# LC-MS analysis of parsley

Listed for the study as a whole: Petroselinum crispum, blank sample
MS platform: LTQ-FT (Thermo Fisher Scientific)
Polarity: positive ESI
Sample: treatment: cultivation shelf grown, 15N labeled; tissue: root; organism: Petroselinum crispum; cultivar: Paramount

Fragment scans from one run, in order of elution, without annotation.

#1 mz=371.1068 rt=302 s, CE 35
133.024   1.00, 176.983   0.68, 283.054   0.37, 327.157   0.52, 329.779   0.41, 348.249   0.40, 352.378   0.54, 353.223   0.78, 355.155   0.97, 362.133   0.28

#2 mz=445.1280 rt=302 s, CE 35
345.948   0.32, 399.099   0.91, 404.007   0.44, 408.785   0.34, 422.249   0.81, 427.293   1.00, 429.281   0.82, 435.260   0.30, 436.017   0.34, 436.689   0.35

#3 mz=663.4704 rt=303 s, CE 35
551.449   0.61, 607.398   1.00, 631.771   0.27, 640.351   0.30, 641.950   0.33, 642.960   0.19, 645.379   0.30, 648.643   0.31, 652.500   0.26, 657.297   0.22

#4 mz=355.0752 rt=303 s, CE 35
267.068   0.37, 283.312   0.07, 285.105   0.07, 309.058   0.06, 313.857   0.90, 326.372   1.00, 337.353   0.15, 339.354   0.06, 341.822   0.08, 343.085   0.08

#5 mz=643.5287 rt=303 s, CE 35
230.021   0.31, 243.115   0.62, 541.475   0.39, 583.730   0.35, 589.585   0.68, 619.840   0.49, 621.144   0.68, 625.782   1.00, 635.930   0.54, 636.824   0.83

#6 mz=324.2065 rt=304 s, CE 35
212.054   0.04, 268.179   1.00

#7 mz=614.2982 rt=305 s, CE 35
298.857   0.20, 523.835   0.18, 568.367   0.41, 573.070   0.24, 575.651   0.17, 585.800   0.32, 593.441   0.33, 595.955   1.00, 596.879   0.51, 604.977   0.21

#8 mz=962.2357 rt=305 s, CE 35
309.143   0.31, 637.335   0.40, 738.560   0.27, 864.456   0.36, 909.312   0.48, 915.721   0.51, 938.769   0.54, 957.982   1.00

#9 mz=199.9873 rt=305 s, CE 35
158.884   1.00

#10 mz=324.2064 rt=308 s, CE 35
212.151   0.03, 268.175   1.00

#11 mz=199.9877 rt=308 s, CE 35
158.885   1.00

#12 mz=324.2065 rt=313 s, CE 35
212.042   0.03, 268.158   1.00
